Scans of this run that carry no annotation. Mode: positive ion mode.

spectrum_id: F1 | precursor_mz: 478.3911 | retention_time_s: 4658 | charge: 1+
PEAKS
    418.458 = 3
    419.427 = 2
    420.353 = 3
    423.156 = 2
    432.253 = 5
    433.365 = 100
    442.450 = 4
    460.355 = 17
    461.427 = 5

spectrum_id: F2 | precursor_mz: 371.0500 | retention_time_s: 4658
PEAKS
    106.086 = 3
    116.968 = 14
    159.015 = 3
    192.897 = 2
    195.036 = 100
    268.950 = 8
    310.997 = 10
    329.008 = 11
    353.044 = 5
    371.055 = 5

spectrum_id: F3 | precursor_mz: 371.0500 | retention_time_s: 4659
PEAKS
    129.032 = 29
    146.991 = 30
    195.002 = 19
    241.169 = 31
    259.144 = 100
    311.203 = 12
    328.985 = 90
    352.424 = 12
    353.195 = 39
    355.157 = 49

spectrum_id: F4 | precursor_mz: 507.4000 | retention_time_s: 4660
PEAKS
    433.357 = 3
    447.261 = 9
    448.387 = 11
    449.302 = 7
    450.180 = 4
    461.419 = 17
    462.338 = 100
    471.360 = 7
    489.434 = 64
    490.362 = 10

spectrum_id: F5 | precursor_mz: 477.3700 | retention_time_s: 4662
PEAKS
    403.342 = 6
    417.360 = 14
    419.246 = 14
    420.256 = 7
    421.312 = 13
    432.363 = 6
    435.357 = 7
    441.355 = 10
    459.366 = 100
    460.338 = 23

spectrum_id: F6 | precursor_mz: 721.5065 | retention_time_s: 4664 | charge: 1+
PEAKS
    184.017 = 33
    534.557 = 10
    661.501 = 71
    663.538 = 13
    665.475 = 10
    676.739 = 12
    677.633 = 11
    702.755 = 10
    703.645 = 100
    704.680 = 23

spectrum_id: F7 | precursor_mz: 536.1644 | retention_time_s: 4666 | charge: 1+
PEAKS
    149.045 = 56
    167.055 = 11
    221.085 = 13
    281.052 = 78
    299.062 = 100
    344.977 = 23
    359.029 = 14
    415.037 = 44
    417.858 = 15
    476.871 = 14

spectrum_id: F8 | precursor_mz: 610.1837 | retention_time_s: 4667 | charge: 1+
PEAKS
    100.112 = 7
    149.045 = 16
    221.084 = 26
    239.095 = 13
    281.052 = 15
    285.010 = 27
    299.062 = 18
    355.070 = 100
    400.985 = 11
    415.038 = 10

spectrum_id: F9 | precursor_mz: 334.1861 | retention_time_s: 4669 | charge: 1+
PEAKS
    97.005 = 44
    101.011 = 47
    109.073 = 26
    113.090 = 36
    123.153 = 26
    171.120 = 37
    289.283 = 25
    299.206 = 24
    316.257 = 100
    317.281 = 69

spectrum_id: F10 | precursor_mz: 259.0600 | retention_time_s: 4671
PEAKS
    157.022 = 9
    175.115 = 14
    189.117 = 13
    199.077 = 48
    201.121 = 13
    203.190 = 8
    213.115 = 19
    217.079 = 38
    241.057 = 100
    242.142 = 52

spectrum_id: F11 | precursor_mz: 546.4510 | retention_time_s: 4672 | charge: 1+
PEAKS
    403.390 = 2
    416.377 = 2
    447.414 = 100
    448.327 = 3
    486.576 = 4
    528.472 = 15
    529.438 = 18

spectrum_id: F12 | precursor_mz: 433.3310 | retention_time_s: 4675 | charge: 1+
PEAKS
    85.084 = 29
    127.035 = 54
    141.056 = 66
    275.105 = 89
    289.080 = 100
    293.125 = 32
    307.146 = 23
    320.873 = 50
    322.901 = 36
    415.329 = 21

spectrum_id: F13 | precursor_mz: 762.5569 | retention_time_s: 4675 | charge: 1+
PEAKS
    100.112 = 98
    125.000 = 2
    184.073 = 100
    185.077 = 4
    495.266 = 8
    551.329 = 15
    607.391 = 11
    663.451 = 3

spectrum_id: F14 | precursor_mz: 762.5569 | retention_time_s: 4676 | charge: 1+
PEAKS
    183.992 = 23
    607.395 = 11
    663.456 = 100
    664.372 = 3
    743.995 = 2
    744.723 = 6
    745.714 = 4

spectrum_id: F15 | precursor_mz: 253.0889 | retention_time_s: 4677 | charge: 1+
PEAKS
    100.112 = 6
    108.927 = 71
    109.101 = 4
    116.968 = 7
    126.937 = 12
    132.963 = 20
    150.974 = 5
    168.984 = 100
    195.036 = 9
    211.031 = 16

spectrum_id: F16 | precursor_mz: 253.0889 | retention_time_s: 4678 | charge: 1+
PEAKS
    123.089 = 4
    169.050 = 9
    192.976 = 15
    195.006 = 19
    197.082 = 4
    207.163 = 6
    210.941 = 100
    217.209 = 9
    235.098 = 51
    235.871 = 4

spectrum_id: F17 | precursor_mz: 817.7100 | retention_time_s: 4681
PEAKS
    183.995 = 100
    184.980 = 18
    186.070 = 5
    687.736 = 2
    757.651 = 3
    759.676 = 3
    781.801 = 4
    798.953 = 7
    799.797 = 44
    800.790 = 8

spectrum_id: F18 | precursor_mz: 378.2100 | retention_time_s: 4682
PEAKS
    96.996 = 20
    111.149 = 16
    113.088 = 18
    248.181 = 20
    315.298 = 15
    318.222 = 29
    320.171 = 17
    359.306 = 16
    360.237 = 100
    361.169 = 67

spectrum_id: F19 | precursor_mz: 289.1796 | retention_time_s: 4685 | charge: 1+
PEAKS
    106.132 = 36
    107.127 = 30
    229.077 = 41
    229.972 = 10
    231.129 = 7
    243.260 = 11
    245.162 = 7
    261.266 = 12
    271.266 = 100
    272.135 = 37

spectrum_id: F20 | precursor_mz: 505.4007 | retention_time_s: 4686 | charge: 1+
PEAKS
    417.936 = 12
    429.499 = 11
    445.300 = 25
    447.227 = 27
    448.240 = 9
    459.463 = 10
    486.734 = 17
    487.567 = 100
    488.453 = 25
    496.986 = 14

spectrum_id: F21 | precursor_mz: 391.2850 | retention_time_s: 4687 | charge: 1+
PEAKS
    71.101 = 12
    113.089 = 32
    148.978 = 100
    166.995 = 20
    260.148 = 3
    261.118 = 20
    279.154 = 93
    373.273 = 12
    374.261 = 2

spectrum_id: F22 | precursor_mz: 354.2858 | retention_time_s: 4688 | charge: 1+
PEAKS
    103.068 = 100
    175.054 = 68
    336.402 = 7
    337.215 = 31

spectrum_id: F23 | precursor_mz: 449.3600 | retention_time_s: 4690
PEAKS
    99.132 = 14
    141.039 = 73
    142.074 = 50
    143.006 = 14
    289.140 = 40
    290.104 = 74
    291.185 = 100
    308.214 = 26
    309.160 = 31
    431.267 = 75

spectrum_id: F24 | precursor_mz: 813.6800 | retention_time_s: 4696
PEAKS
    184.029 = 100
    628.597 = 10
    753.621 = 4
    754.619 = 3
    795.662 = 37
    796.641 = 6

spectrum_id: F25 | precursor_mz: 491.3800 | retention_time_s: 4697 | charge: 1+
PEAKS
    392.286 = 11
    403.303 = 10
    431.318 = 23
    433.369 = 15
    435.257 = 15
    446.368 = 9
    455.555 = 11
    473.436 = 100
    474.357 = 22
    482.806 = 11

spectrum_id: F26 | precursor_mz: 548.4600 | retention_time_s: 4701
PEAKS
    100.112 = 100
    101.116 = 20
    109.102 = 4
    123.081 = 4
    210.266 = 3
    293.042 = 3
    305.139 = 4
    306.144 = 4
    375.933 = 3
    453.202 = 3

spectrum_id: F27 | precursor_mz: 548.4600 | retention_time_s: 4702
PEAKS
    305.245 = 12
    418.300 = 14
    449.459 = 50
    475.490 = 21
    488.457 = 15
    490.333 = 18
    503.471 = 21
    512.514 = 11
    530.464 = 100
    531.487 = 62

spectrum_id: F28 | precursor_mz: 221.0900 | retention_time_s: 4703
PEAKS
    90.952 = 1
    102.953 = 2
    104.968 = 5
    116.968 = 4
    118.984 = 50
    132.999 = 3
    136.994 = 1
    161.031 = 38
    179.041 = 12
    221.088 = 100

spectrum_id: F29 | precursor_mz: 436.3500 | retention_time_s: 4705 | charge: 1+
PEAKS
    100.082 = 44
    322.943 = 4
    324.907 = 3
    337.314 = 4
    376.353 = 3
    378.321 = 3
    391.264 = 100
    417.459 = 3
    418.367 = 22
    419.284 = 7

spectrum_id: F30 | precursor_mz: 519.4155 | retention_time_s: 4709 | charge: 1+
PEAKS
    420.440 = 8
    445.392 = 10
    459.335 = 19
    461.333 = 18
    473.503 = 8
    474.420 = 8
    483.532 = 10
    501.452 = 100
    502.389 = 23
    503.224 = 10

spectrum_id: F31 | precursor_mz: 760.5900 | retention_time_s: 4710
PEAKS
    184.016 = 100
    281.108 = 13
    283.049 = 10
    430.123 = 6
    431.139 = 8
    503.182 = 7
    504.120 = 12
    505.125 = 20
    742.783 = 23
    743.643 = 10

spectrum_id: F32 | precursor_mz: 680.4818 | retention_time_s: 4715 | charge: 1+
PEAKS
    606.423 = 6
    617.649 = 5
    622.436 = 8
    623.410 = 7
    624.471 = 22
    635.471 = 8
    644.629 = 6
    645.579 = 6
    662.481 = 100
    663.568 = 18

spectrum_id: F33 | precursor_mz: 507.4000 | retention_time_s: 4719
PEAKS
    447.301 = 13
    448.348 = 9
    449.276 = 12
    450.021 = 8
    461.357 = 13
    462.346 = 100
    471.332 = 10
    472.339 = 4
    489.370 = 62
    490.369 = 11

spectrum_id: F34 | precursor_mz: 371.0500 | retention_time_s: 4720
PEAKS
    128.961 = 28
    146.966 = 25
    194.975 = 21
    241.069 = 24
    259.104 = 100
    294.978 = 13
    311.108 = 12
    328.986 = 81
    353.160 = 41
    355.064 = 43

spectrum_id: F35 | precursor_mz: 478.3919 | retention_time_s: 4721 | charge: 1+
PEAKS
    379.380 = 4
    415.323 = 2
    418.456 = 5
    419.345 = 3
    420.232 = 3
    432.502 = 5
    433.339 = 100
    434.343 = 3
    460.354 = 27
    461.393 = 10

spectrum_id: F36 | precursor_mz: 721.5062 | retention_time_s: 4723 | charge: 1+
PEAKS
    100.112 = 5
    125.000 = 4
    173.201 = 3
    184.073 = 100
    185.077 = 14
    196.239 = 3
    227.757 = 3
    288.059 = 3
    421.874 = 3
    451.277 = 3

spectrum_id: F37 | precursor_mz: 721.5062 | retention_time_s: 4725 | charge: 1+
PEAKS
    184.018 = 38
    185.047 = 10
    474.430 = 11
    597.597 = 16
    660.885 = 19
    661.613 = 50
    663.657 = 17
    665.550 = 13
    703.587 = 100
    704.531 = 24

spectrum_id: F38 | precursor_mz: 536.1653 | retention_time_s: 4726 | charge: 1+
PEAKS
    149.045 = 53
    167.055 = 11
    221.084 = 12
    281.051 = 79
    299.062 = 100
    344.977 = 22
    359.029 = 15
    415.037 = 47
    417.858 = 16
    476.871 = 15

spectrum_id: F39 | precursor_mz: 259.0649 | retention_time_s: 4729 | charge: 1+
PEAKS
    175.115 = 11
    177.119 = 15
    185.175 = 14
    199.152 = 25
    201.172 = 11
    203.068 = 12
    217.064 = 20
    223.152 = 12
    241.203 = 100
    242.199 = 37

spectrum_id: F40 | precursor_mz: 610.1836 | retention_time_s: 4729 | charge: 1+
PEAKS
    149.045 = 47
    221.085 = 54
    239.095 = 25
    281.052 = 31
    283.264 = 18
    285.010 = 93
    299.062 = 43
    355.070 = 100
    400.985 = 27
    418.996 = 18

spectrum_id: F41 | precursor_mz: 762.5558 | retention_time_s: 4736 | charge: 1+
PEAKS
    100.112 = 76
    125.000 = 3
    184.073 = 100
    185.077 = 4
    495.266 = 6
    551.329 = 11
    607.392 = 8
    663.453 = 2

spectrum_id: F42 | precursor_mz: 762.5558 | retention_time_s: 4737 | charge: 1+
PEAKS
    184.004 = 28
    607.455 = 9
    663.485 = 100
    743.794 = 3
    744.698 = 9
    745.666 = 3

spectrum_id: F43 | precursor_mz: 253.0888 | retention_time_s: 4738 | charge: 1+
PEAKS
    100.112 = 7
    108.927 = 67
    116.968 = 8
    126.937 = 14
    132.963 = 21
    150.974 = 5
    168.984 = 100
    195.036 = 8
    211.031 = 17
    211.153 = 4

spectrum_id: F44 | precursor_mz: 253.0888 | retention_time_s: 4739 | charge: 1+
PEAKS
    59.091 = 8
    123.056 = 4
    168.960 = 8
    179.179 = 4
    192.973 = 18
    195.072 = 22
    207.181 = 7
    210.912 = 100
    217.121 = 10
    235.104 = 52

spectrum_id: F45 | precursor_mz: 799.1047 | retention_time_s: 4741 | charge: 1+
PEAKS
    100.112 = 9
    146.982 = 9
    184.073 = 100
    185.077 = 6
    339.062 = 4
    376.053 = 4
    429.065 = 22
    636.095 = 5
    689.850 = 4
    739.557 = 7

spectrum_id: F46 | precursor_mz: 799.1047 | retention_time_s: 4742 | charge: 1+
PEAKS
    184.039 = 27
    738.873 = 14
    739.645 = 98
    740.689 = 57
    741.616 = 14
    755.678 = 18
    763.681 = 13
    780.785 = 84
    781.698 = 100
    782.515 = 18

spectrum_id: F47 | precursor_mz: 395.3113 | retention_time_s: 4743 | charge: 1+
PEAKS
    109.141 = 9
    123.051 = 10
    151.103 = 12
    193.178 = 10
    233.189 = 9
    335.261 = 26
    337.258 = 11
    359.415 = 23
    377.296 = 100
    378.237 = 14

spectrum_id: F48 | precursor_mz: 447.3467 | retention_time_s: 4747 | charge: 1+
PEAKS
    85.107 = 19
    99.101 = 13
    141.086 = 68
    148.994 = 6
    289.093 = 100
    307.187 = 30

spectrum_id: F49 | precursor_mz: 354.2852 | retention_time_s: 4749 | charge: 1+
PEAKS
    103.053 = 100
    175.079 = 73
    336.384 = 7
    337.217 = 33

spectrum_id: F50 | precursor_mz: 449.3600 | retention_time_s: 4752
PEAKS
    85.114 = 22
    99.054 = 27
    141.080 = 79
    142.101 = 59
    289.146 = 35
    290.150 = 86
    291.141 = 100
    308.257 = 26
    309.228 = 31
    431.453 = 74

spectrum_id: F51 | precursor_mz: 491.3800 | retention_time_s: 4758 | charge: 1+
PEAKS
    392.428 = 15
    403.191 = 16
    431.459 = 18
    433.400 = 14
    435.183 = 11
    450.154 = 9
    455.323 = 9
    473.391 = 100
    474.278 = 20
    483.032 = 15

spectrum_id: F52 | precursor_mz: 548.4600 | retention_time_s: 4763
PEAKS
    97.101 = 4
    100.112 = 100
    101.116 = 15
    109.066 = 4
    138.034 = 3
    155.068 = 4
    155.109 = 3
    305.136 = 5
    509.434 = 3
    548.453 = 4

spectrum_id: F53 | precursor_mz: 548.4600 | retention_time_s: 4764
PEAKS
    418.142 = 11
    448.331 = 17
    449.328 = 48
    475.418 = 16
    488.480 = 20
    503.418 = 10
    512.411 = 9
    513.435 = 8
    530.443 = 100
    531.316 = 44

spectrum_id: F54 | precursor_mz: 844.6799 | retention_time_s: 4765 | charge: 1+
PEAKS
    184.026 = 100
    184.878 = 6
    393.131 = 3
    703.778 = 3
    782.819 = 3
    784.837 = 5
    786.797 = 3
    826.231 = 6
    826.883 = 34
    827.900 = 4

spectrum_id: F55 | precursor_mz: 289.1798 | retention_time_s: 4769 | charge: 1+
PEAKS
    106.086 = 52
    107.090 = 19
    116.909 = 18
    144.940 = 17
    172.972 = 100
    174.915 = 89
    190.982 = 8
    228.204 = 24
    229.034 = 18
    271.167 = 8

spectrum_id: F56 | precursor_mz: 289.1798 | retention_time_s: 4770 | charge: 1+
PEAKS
    106.115 = 50
    107.119 = 18
    228.224 = 10
    229.075 = 76
    229.995 = 13
    231.154 = 13
    245.149 = 11
    261.253 = 20
    271.208 = 100
    272.219 = 42

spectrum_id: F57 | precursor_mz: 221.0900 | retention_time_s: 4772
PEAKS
    102.953 = 2
    104.968 = 7
    116.968 = 4
    118.984 = 59
    132.999 = 4
    136.994 = 2
    160.927 = 3
    161.031 = 45
    179.041 = 15
    221.088 = 100

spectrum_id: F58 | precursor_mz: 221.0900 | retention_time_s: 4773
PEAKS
    123.107 = 10
    161.063 = 29
    163.107 = 20
    164.153 = 7
    165.166 = 14
    175.144 = 13
    177.071 = 10
    179.068 = 23
    193.090 = 17
    203.109 = 100

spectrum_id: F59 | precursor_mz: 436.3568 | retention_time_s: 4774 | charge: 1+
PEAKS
    100.111 = 46
    322.967 = 5
    324.932 = 4
    376.252 = 6
    378.378 = 3
    391.245 = 100
    391.907 = 3
    401.349 = 3
    418.364 = 21
    419.352 = 11

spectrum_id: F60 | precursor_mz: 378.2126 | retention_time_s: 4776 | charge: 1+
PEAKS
    99.073 = 18
    100.086 = 15
    113.138 = 16
    318.224 = 25
    319.186 = 12
    320.264 = 16
    333.324 = 13
    342.405 = 12
    360.268 = 100
    361.229 = 39

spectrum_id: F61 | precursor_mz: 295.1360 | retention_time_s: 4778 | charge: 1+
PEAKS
    123.134 = 7
    137.044 = 8
    207.176 = 5
    235.104 = 13
    237.111 = 100
    249.291 = 10
    253.192 = 7
    259.268 = 9
    277.234 = 83
    278.218 = 10

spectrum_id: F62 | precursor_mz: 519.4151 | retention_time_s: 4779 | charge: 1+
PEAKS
    420.338 = 12
    459.379 = 22
    461.305 = 18
    473.370 = 11
    474.276 = 13
    483.505 = 9
    500.482 = 13
    501.419 = 100
    502.317 = 24
    503.197 = 12

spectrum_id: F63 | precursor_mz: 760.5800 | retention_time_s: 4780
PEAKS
    184.001 = 100
    281.011 = 11
    282.091 = 6
    283.010 = 8
    429.108 = 5
    431.075 = 6
    504.186 = 8
    505.131 = 13
    742.718 = 21
    743.585 = 6

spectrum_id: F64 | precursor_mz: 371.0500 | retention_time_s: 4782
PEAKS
    128.978 = 23
    146.981 = 20
    194.955 = 19
    241.096 = 22
    259.132 = 81
    268.334 = 10
    311.150 = 15
    328.976 = 100
    353.160 = 44
    355.076 = 36

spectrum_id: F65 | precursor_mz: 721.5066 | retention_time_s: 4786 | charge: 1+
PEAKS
    100.111 = 4
    161.041 = 3
    184.073 = 100
    185.077 = 14
    364.199 = 3
    414.654 = 3
    462.693 = 3
    580.972 = 3
    668.185 = 3
    704.612 = 3

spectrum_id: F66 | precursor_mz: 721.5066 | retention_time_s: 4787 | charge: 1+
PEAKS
    184.004 = 52
    185.034 = 16
    647.576 = 12
    661.503 = 70
    663.539 = 23
    685.570 = 17
    686.613 = 16
    702.965 = 14
    703.687 = 100
    704.571 = 21

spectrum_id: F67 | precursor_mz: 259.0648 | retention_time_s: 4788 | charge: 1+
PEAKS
    147.036 = 13
    173.119 = 11
    185.216 = 12
    199.108 = 48
    201.156 = 44
    217.041 = 50
    224.168 = 14
    231.269 = 13
    241.161 = 100
    242.092 = 54

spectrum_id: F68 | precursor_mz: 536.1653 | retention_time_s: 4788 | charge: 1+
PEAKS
    149.045 = 58
    167.056 = 12
    221.084 = 12
    281.051 = 78
    299.062 = 100
    344.976 = 26
    359.029 = 15
    415.037 = 46
    417.858 = 15
    476.871 = 16

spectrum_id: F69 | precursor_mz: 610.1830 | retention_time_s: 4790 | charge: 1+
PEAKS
    149.045 = 49
    221.084 = 55
    239.095 = 28
    281.051 = 36
    283.264 = 19
    285.010 = 100
    299.062 = 43
    344.977 = 17
    355.070 = 96
    400.985 = 27

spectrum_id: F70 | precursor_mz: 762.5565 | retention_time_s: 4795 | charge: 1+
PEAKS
    100.112 = 69
    125.000 = 6
    184.073 = 100
    185.077 = 4
    439.203 = 3
    495.266 = 17
    551.329 = 9
    607.391 = 3

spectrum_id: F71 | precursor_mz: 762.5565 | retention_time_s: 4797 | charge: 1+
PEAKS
    183.960 = 29
    184.905 = 2
    607.549 = 6
    663.446 = 100
    743.970 = 2
    744.722 = 5
    745.701 = 3

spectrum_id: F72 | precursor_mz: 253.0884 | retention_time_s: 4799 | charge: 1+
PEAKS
    100.112 = 7
    108.927 = 64
    109.101 = 4
    116.968 = 7
    126.937 = 14
    132.963 = 19
    150.974 = 5
    168.984 = 100
    195.036 = 6
    211.031 = 16

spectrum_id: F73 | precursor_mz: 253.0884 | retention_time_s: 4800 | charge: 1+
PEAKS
    168.993 = 10
    179.023 = 4
    193.009 = 18
    195.025 = 17
    197.183 = 4
    207.204 = 5
    210.072 = 4
    210.996 = 100
    217.232 = 10
    235.172 = 57

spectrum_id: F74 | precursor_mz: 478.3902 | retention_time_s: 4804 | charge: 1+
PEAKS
    379.305 = 3
    415.322 = 2
    418.310 = 4
    420.365 = 3
    433.317 = 100
    460.425 = 19
    461.321 = 8

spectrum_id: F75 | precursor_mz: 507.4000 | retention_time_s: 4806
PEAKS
    419.359 = 4
    433.326 = 4
    447.252 = 14
    448.345 = 9
    449.311 = 9
    450.036 = 15
    461.348 = 19
    462.336 = 100
    489.394 = 74
    490.429 = 10

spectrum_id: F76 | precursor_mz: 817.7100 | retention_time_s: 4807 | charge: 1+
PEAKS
    183.979 = 100
    184.989 = 22
    186.121 = 5
    632.608 = 4
    677.660 = 6
    757.808 = 10
    758.822 = 4
    759.693 = 6
    799.688 = 50
    800.743 = 9

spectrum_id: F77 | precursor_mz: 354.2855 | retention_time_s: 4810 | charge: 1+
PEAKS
    103.046 = 100
    175.035 = 66
    336.339 = 7
    337.211 = 31

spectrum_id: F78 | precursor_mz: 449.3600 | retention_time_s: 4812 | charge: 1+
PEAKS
    85.114 = 28
    141.070 = 82
    142.116 = 65
    289.157 = 36
    290.206 = 100
    291.170 = 98
    308.127 = 28
    309.185 = 30
    389.299 = 18
    431.369 = 77

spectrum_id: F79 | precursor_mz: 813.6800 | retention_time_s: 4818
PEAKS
    183.930 = 100
    628.529 = 12
    673.624 = 4
    753.603 = 5
    754.826 = 4
    755.904 = 3
    795.083 = 4
    795.757 = 38
    796.776 = 3

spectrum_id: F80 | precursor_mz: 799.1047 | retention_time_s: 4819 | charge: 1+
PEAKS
    184.094 = 18
    657.669 = 18
    738.899 = 18
    739.569 = 100
    740.590 = 48
    741.482 = 14
    755.455 = 25
    763.694 = 24
    780.739 = 84
    781.723 = 78

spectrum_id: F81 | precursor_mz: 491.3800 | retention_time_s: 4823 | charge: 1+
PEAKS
    392.286 = 22
    403.344 = 13
    417.314 = 13
    431.326 = 30
    433.317 = 16
    435.288 = 21
    449.740 = 15
    473.370 = 100
    474.370 = 16
    483.122 = 11

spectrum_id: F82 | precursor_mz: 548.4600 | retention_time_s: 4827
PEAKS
    90.904 = 2
    100.112 = 100
    101.116 = 14
    109.102 = 4
    123.081 = 3
    365.324 = 3

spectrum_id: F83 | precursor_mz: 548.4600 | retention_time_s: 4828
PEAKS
    305.179 = 16
    306.190 = 16
    418.303 = 14
    448.426 = 14
    449.427 = 52
    475.398 = 13
    488.380 = 22
    490.345 = 24
    530.450 = 100
    531.381 = 61

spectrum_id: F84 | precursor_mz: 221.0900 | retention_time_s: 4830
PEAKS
    102.953 = 2
    104.968 = 3
    116.968 = 2
    118.984 = 33
    132.999 = 2
    136.994 = 1
    160.927 = 2
    161.031 = 29
    179.041 = 9
    221.088 = 100

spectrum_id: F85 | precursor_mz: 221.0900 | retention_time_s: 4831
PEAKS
    123.079 = 15
    137.104 = 10
    161.015 = 39
    163.124 = 24
    165.169 = 9
    175.083 = 13
    179.084 = 24
    193.172 = 7
    203.103 = 100
    203.959 = 7

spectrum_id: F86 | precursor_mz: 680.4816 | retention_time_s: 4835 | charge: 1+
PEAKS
    606.461 = 7
    608.500 = 6
    620.541 = 6
    622.465 = 6
    624.357 = 28
    626.905 = 7
    635.603 = 5
    645.313 = 5
    662.411 = 100
    663.532 = 23

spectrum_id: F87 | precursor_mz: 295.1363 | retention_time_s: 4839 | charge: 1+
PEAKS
    137.089 = 11
    149.144 = 10
    179.205 = 7
    235.220 = 20
    237.062 = 90
    249.303 = 9
    253.061 = 9
    259.279 = 18
    277.193 = 100
    278.182 = 9

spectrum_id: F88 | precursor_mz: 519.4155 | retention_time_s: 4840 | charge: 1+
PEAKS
    313.175 = 8
    387.150 = 12
    420.280 = 6
    445.224 = 9
    459.308 = 17
    461.271 = 22
    474.398 = 6
    501.374 = 100
    502.423 = 13
    503.146 = 16

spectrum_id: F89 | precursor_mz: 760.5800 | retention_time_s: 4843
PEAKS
    184.024 = 100
    281.012 = 14
    282.083 = 4
    283.100 = 6
    431.096 = 9
    503.227 = 7
    504.191 = 7
    505.278 = 15
    742.735 = 18
    743.683 = 7

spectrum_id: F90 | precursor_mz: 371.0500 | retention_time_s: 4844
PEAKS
    128.950 = 22
    146.979 = 21
    194.993 = 24
    241.111 = 30
    259.104 = 80
    268.212 = 13
    311.123 = 16
    328.978 = 100
    353.166 = 43
    355.049 = 44

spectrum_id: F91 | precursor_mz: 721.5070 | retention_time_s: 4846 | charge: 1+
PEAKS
    100.112 = 7
    159.060 = 3
    184.073 = 100
    185.077 = 18
    187.918 = 4
    195.023 = 3
    255.126 = 3
    422.773 = 4
    600.941 = 4
    661.329 = 3

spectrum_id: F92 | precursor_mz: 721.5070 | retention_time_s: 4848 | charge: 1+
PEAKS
    184.122 = 32
    533.511 = 17
    591.584 = 15
    633.491 = 18
    647.634 = 15
    661.522 = 40
    663.674 = 17
    702.832 = 20
    703.657 = 100
    704.644 = 26

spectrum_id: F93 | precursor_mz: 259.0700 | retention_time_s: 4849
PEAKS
    163.050 = 12
    171.183 = 12
    173.220 = 12
    185.161 = 24
    199.170 = 51
    201.137 = 26
    203.229 = 27
    217.043 = 100
    227.217 = 11
    241.228 = 85

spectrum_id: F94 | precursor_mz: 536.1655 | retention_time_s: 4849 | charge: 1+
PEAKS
    149.045 = 53
    167.055 = 11
    221.084 = 12
    281.051 = 77
    299.062 = 100
    344.976 = 22
    359.029 = 14
    415.037 = 41
    417.858 = 12
    476.871 = 13

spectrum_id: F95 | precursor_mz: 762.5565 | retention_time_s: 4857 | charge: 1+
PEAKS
    100.112 = 76
    125.000 = 5
    184.073 = 100
    185.077 = 4
    439.202 = 4
    495.266 = 20
    551.328 = 10
    607.392 = 3

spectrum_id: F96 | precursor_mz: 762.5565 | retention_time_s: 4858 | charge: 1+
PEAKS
    183.997 = 26
    607.438 = 8
    663.464 = 100
    664.503 = 3
    702.395 = 2
    744.733 = 6
    745.632 = 3

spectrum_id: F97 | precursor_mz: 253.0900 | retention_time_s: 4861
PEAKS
    100.112 = 6
    108.927 = 53
    116.968 = 5
    126.937 = 11
    132.963 = 19
    150.974 = 5
    168.984 = 100
    195.036 = 7
    211.031 = 19
    235.167 = 4

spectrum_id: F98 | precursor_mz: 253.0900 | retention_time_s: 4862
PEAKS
    59.052 = 11
    168.965 = 6
    193.129 = 17
    194.992 = 26
    197.192 = 6
    207.190 = 7
    210.960 = 100
    217.177 = 12
    235.154 = 53
    236.160 = 6

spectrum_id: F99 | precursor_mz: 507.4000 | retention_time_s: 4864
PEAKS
    407.293 = 5
    447.310 = 20
    448.312 = 12
    449.254 = 17
    449.989 = 21
    461.339 = 12
    462.341 = 100
    471.464 = 11
    489.427 = 85
    490.372 = 20

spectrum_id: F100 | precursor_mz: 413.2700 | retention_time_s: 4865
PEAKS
    255.227 = 48
    269.194 = 48
    273.206 = 17
    283.161 = 17
    301.173 = 100
    353.318 = 30
    355.250 = 27
    371.073 = 72
    395.317 = 99
    396.291 = 27

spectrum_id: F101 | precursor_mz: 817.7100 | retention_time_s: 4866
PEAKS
    183.953 = 100
    184.986 = 19
    185.974 = 7
    632.588 = 5
    677.635 = 7
    757.542 = 14
    759.718 = 6
    799.106 = 11
    799.764 = 47
    800.815 = 7

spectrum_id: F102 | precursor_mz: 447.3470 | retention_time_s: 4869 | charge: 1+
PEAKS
    85.105 = 19
    99.077 = 15
    141.062 = 72
    148.993 = 5
    287.691 = 2
    289.100 = 100
    307.159 = 30

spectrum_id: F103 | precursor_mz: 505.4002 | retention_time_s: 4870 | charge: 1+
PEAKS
    389.311 = 7
    417.273 = 11
    431.230 = 8
    445.440 = 15
    447.211 = 15
    460.424 = 12
    470.404 = 8
    487.472 = 100
    488.352 = 17
    496.979 = 9

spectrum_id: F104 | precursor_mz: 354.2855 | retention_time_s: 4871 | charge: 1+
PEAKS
    103.047 = 100
    175.109 = 69
    336.400 = 7
    337.250 = 30

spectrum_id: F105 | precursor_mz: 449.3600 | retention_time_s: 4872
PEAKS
    95.086 = 6
    109.101 = 12
    123.117 = 10
    149.023 = 12
    150.027 = 9
    361.313 = 6
    389.212 = 6
    431.318 = 8
    431.355 = 6
    449.358 = 100

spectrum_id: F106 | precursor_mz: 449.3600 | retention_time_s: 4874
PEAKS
    85.112 = 28
    141.049 = 95
    142.057 = 65
    289.022 = 42
    290.132 = 93
    291.103 = 100
    308.181 = 28
    309.153 = 40
    389.275 = 18
    431.321 = 76

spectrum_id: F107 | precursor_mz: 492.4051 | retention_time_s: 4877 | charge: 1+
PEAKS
    433.324 = 4
    435.248 = 2
    447.468 = 13
    448.384 = 100
    457.405 = 2
    475.379 = 15
    476.323 = 2

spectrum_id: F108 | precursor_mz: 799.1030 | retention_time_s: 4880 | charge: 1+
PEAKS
    100.113 = 13
    146.982 = 11
    184.073 = 100
    203.195 = 4
    258.956 = 4
    350.837 = 4
    429.065 = 28
    536.955 = 5
    622.422 = 4
    739.558 = 10

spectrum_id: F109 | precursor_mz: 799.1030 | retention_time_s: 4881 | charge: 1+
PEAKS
    183.952 = 25
    429.110 = 18
    657.740 = 21
    739.628 = 97
    740.715 = 57
    741.619 = 20
    755.704 = 19
    780.725 = 52
    781.628 = 100
    782.687 = 16

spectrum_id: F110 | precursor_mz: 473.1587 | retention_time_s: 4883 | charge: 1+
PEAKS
    100.112 = 3
    103.076 = 12
    116.968 = 16
    195.036 = 100
    209.078 = 4
    237.083 = 34
    255.121 = 4
    296.938 = 4
    361.159 = 11
    417.218 = 15

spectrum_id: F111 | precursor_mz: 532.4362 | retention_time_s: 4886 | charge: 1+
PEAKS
    403.193 = 5
    433.308 = 44
    455.425 = 4
    472.288 = 15
    473.230 = 6
    474.173 = 11
    487.475 = 5
    496.388 = 5
    514.387 = 49
    515.329 = 100

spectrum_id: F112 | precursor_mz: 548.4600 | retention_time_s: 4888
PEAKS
    100.112 = 100
    101.116 = 14
    195.037 = 4
    251.089 = 4
    293.273 = 5
    305.135 = 5
    306.141 = 4
    317.918 = 3
    326.191 = 3
    387.206 = 4

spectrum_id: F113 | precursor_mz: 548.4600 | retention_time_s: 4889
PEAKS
    418.292 = 13
    449.488 = 50
    475.490 = 16
    488.348 = 28
    490.340 = 21
    512.383 = 13
    513.350 = 14
    529.834 = 15
    530.496 = 100
    531.402 = 52

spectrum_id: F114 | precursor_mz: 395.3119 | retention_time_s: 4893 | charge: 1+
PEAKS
    109.096 = 8
    151.052 = 14
    164.952 = 9
    193.084 = 10
    335.160 = 30
    337.281 = 11
    349.302 = 10
    359.371 = 27
    377.263 = 100
    378.283 = 15

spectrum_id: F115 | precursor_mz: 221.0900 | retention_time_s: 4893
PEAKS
    102.953 = 1
    104.968 = 3
    116.968 = 3
    118.984 = 32
    132.999 = 2
    136.994 = 1
    160.927 = 2
    161.031 = 29
    179.041 = 8
    221.088 = 100

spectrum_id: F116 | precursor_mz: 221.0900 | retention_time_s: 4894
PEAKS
    109.099 = 14
    123.100 = 6
    149.099 = 10
    161.065 = 25
    163.125 = 16
    165.110 = 10
    177.197 = 11
    179.218 = 19
    203.073 = 100
    204.239 = 10

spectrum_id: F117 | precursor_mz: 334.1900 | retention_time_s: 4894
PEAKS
    95.086 = 30
    97.065 = 100
    99.044 = 30
    101.060 = 50
    113.060 = 51
    131.069 = 32
    163.154 = 33
    316.193 = 94
    316.227 = 79
    329.380 = 33

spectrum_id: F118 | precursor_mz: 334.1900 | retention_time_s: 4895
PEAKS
    97.090 = 25
    101.115 = 33
    109.039 = 22
    115.029 = 21
    149.066 = 20
    169.158 = 17
    171.091 = 33
    299.173 = 25
    316.141 = 93
    317.136 = 100

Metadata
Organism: Mus musculus
MS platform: LTQ Orbitrap Velos
Study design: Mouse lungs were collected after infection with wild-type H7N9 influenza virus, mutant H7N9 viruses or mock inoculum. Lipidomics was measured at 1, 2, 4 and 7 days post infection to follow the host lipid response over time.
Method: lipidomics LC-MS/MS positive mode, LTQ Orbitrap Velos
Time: 4 days
Material: lung
Data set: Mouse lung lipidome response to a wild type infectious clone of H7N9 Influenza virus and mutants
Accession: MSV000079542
